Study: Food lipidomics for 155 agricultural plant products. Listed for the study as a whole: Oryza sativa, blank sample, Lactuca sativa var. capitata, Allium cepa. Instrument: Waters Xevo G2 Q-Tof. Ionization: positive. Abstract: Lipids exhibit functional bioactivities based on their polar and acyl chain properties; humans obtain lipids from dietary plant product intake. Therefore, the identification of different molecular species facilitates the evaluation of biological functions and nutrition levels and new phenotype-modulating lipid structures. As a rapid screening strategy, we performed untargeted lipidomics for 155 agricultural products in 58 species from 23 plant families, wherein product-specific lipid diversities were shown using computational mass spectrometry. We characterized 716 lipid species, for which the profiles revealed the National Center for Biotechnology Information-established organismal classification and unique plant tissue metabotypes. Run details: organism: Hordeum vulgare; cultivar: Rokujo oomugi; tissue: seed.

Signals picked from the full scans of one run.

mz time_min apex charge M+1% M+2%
157.089 1.89 8.8e2 - - -
702.532 1.89 7.6e2 - - -
181.123 1.89 6.0e2 - - -
832.565 1.91 1.4e3 - - -
151.098 1.91 7.7e2 - - -
1056.638 1.91 7.2e2 - - -
229.144 1.94 1.7e3 - - -
339.287 1.94 1.7e3 - - -
723.501 1.94 1.6e3 - - -
197.117 1.94 1.3e3 - - -
433.269 1.94 1.0e3 - - -
225.113 1.94 9.7e2 - - -
701.523 1.94 7.1e2 - - -
255.118 1.94 6.5e2 - - -
227.199 1.94 5.7e2 - - -
307.261 1.96 6.5e2 - - -
272.151 1.96 6.1e2 - - -
526.422 1.96 6.0e2 - - -
391.268 1.96 5.9e2 - - -
832.575 1.97 1.3e3 - - -
290.191 1.97 9.6e2 - - -
391.283 1.97 7.8e2 - - -
482.404 1.97 6.0e2 - - -
223.132 1.97 5.9e2 - - -
245.137 1.98 9.8e2 - - -
185.081 1.98 7.1e2 - - -
295.193 1.98 6.0e2 - - -
113.060 1.98 5.9e2 - - -
520.341 2.00 1.7e3 - - -
195.121 2.00 8.1e2 - - -
241.146 2.00 8.0e2 - - -
197.155 2.00 7.5e2 - - -
127.077 2.00 6.4e2 - - -
243.124 2.00 6.4e2 - - -
201.114 2.02 9.0e2 - - -
703.376 2.02 8.1e2 - - -
285.236 2.02 7.2e2 - - -
311.297 2.03 1.7e3 - - -
275.259 2.03 1.1e3 - - -
157.084 2.03 1.0e3 - - -
288.181 2.03 1.0e3 - - -
391.222 2.03 8.9e2 - - -
195.135 2.03 8.1e2 - - -
371.293 2.04 1.2e3 - - -
139.052 2.04 8.9e2 - - -
705.496 2.06 8.4e2 - - -
155.107 2.07 1.5e3 - - -
167.107 2.07 1.2e3 - - -
260.152 2.07 1.1e3 - - -
333.303 2.07 7.4e2 - - -
315.257 2.07 5.8e2 - - -
137.098 2.08 7.1e2 - - -
269.180 2.08 6.0e2 - - -
188.958 2.08 1.5e3 - - -
289.272 2.08 7.8e2 - - -
209.147 2.08 7.8e2 - - -
245.139 2.08 6.7e2 - - -
283.262 2.08 6.2e2 - - -
311.293 2.09 1.7e3 - - -
171.101 2.09 1.2e3 - - -
195.138 2.09 9.3e2 - - -
391.290 2.09 8.1e2 - - -
274.168 2.09 7.0e2 - - -
274.162 2.09 9.6e2 - - -
253.143 2.09 8.3e2 - - -
255.229 2.09 8.3e2 - - -
139.075 2.09 8.0e2 - - -
480.311 2.10 1.4e3 - - -
155.105 2.10 1.3e3 - - -
211.098 2.10 8.2e2 - - -
248.155 2.10 7.2e2 - - -
234.131 2.10 7.0e2 - - -
244.151 2.10 6.2e2 - - -
170.129 2.10 1.7e3 - - -
267.160 2.10 9.4e2 - - -
179.107 2.10 8.3e2 - - -
391.286 2.10 8.2e2 - - -
146.978 2.10 8.0e2 - - -
237.150 2.10 7.9e2 - - -
244.155 2.11 1.1e3 - - -
302.197 2.11 1.0e3 - - -
269.138 2.11 8.9e2 - - -
201.120 2.11 7.3e2 - - -
201.107 2.11 6.9e2 - - -
209.119 2.12 8.9e2 - - -
253.147 2.12 8.3e2 - - -
171.150 2.14 1.1e3 - - -
318.189 2.14 8.6e2 - - -
146.981 2.14 7.9e2 - - -
225.149 2.14 6.9e2 - - -
438.376 2.14 6.5e2 - - -
531.293 2.14 6.3e2 - - -
309.276 2.14 6.1e2 - - -
187.093 2.14 5.9e2 - - -
352.327 2.15 1.3e3 - - -
127.112 2.15 8.6e2 - - -
255.156 2.15 7.2e2 - - -
532.297 2.15 7.0e2 - - -
510.347 2.16 1.5e3 - - -
624.434 2.18 1.8e3 - - -
708.510 2.18 1.8e3 - - -
703.557 2.18 1.0e3 - - -
255.233 2.18 9.6e2 - - -
179.069 2.18 8.0e2 - - -
171.134 2.18 7.2e2 - - -
223.137 2.18 6.4e2 - - -
276.145 2.18 6.1e2 - - -
237.145 2.18 6.0e2 - - -
702.538 2.20 1.0e3 - - -
702.566 2.20 9.8e2 - - -
353.335 2.20 9.6e2 - - -
201.115 2.20 8.1e2 - - -
184.076 2.20 6.7e2 - - -
241.148 2.20 6.3e2 - - -
193.144 2.20 5.8e2 - - -
260.152 2.21 1.1e3 - - -
686.342 2.21 7.1e2 - - -
251.183 2.22 1.2e3 - - -
211.135 2.22 1.8e3 1 14 -
1013.609 2.22 1.5e3 - - -
205.086 2.22 1.2e3 - - -
151.097 2.22 7.7e2 - - -
187.129 2.22 6.3e2 - - -
269.238 2.23 8.1e2 - - -
271.160 2.23 7.7e2 - - -
137.098 2.23 6.2e2 - - -
286.163 2.24 6.3e2 - - -
1009.665 2.24 6.2e2 - - -
1014.592 2.25 9.7e2 - - -
169.123 2.25 8.3e2 - - -
185.083 2.25 7.7e2 - - -
536.383 2.27 1.3e3 - - -
188.955 2.27 9.9e2 - - -
193.124 2.27 7.5e2 - - -
357.302 2.27 6.7e2 - - -
218.142 2.27 5.8e2 - - -
391.278 2.28 1.4e3 - - -
271.150 2.28 8.8e2 - - -
197.112 2.28 8.7e2 - - -
213.155 2.28 8.0e2 - - -
705.493 2.28 7.7e2 1 50 -
245.143 2.28 6.4e2 - - -
280.264 2.28 6.4e2 - - -
229.140 2.30 8.2e2 - - -
283.158 2.30 7.0e2 - - -
239.125 2.30 6.3e2 - - -
361.292 2.31 1.3e3 1 30 -
197.154 2.31 7.5e2 - - -
188.964 2.31 7.4e2 - - -
185.080 2.31 7.2e2 - - -
686.515 2.31 6.7e2 - - -
281.247 2.33 1.2e3 - - -
253.145 2.33 9.6e2 - - -
463.177 2.33 7.3e2 - - -
386.328 2.36 1.2e3 - - -
205.080 2.36 7.5e2 - - -
246.168 2.36 6.9e2 - - -
293.175 2.36 6.4e2 - - -
391.285 2.38 1.2e3 - - -
123.079 2.38 1.1e3 - - -
353.344 2.38 1.1e3 - - -
141.091 2.38 9.3e2 - - -
244.156 2.38 9.1e2 - - -
283.267 2.38 8.9e2 - - -
209.118 2.40 1.2e3 - - -
185.117 2.40 1.1e3 - - -
272.193 2.40 5.8e2 - - -
225.112 2.41 6.9e2 - - -
231.122 2.41 6.7e2 - - -
566.379 2.42 1.1e3 - - -
255.125 2.42 7.2e2 - - -
195.124 2.42 7.0e2 - - -
225.146 2.42 6.2e2 - - -
205.089 2.42 1.1e3 - - -
489.311 2.42 6.6e2 - - -
201.112 2.43 1.2e3 - - -
267.153 2.43 1.2e3 - - -
251.185 2.43 1.2e3 - - -
193.143 2.43 1.1e3 - - -
430.294 2.43 9.5e2 - - -
311.297 2.43 8.3e2 - - -
272.153 2.43 6.3e2 - - -
311.291 2.44 1.2e3 - - -
115.077 2.44 1.0e3 - - -
246.173 2.44 8.1e2 - - -
139.112 2.44 7.1e2 - - -
353.339 2.45 1.2e3 - - -
185.122 2.45 1.0e3 - - -
269.143 2.45 9.4e2 - - -
163.135 2.45 5.9e2 - - -
687.467 2.45 5.9e2 - - -
171.146 2.46 1.5e3 - - -
197.118 2.46 1.0e3 - - -
225.111 2.46 1.0e3 - - -
269.172 2.46 6.8e2 - - -
199.100 2.46 5.8e2 - - -
213.150 2.46 9.7e2 - - -
129.104 2.46 9.2e2 - - -
288.182 2.46 7.9e2 - - -
690.495 2.47 1.3e3 - - -
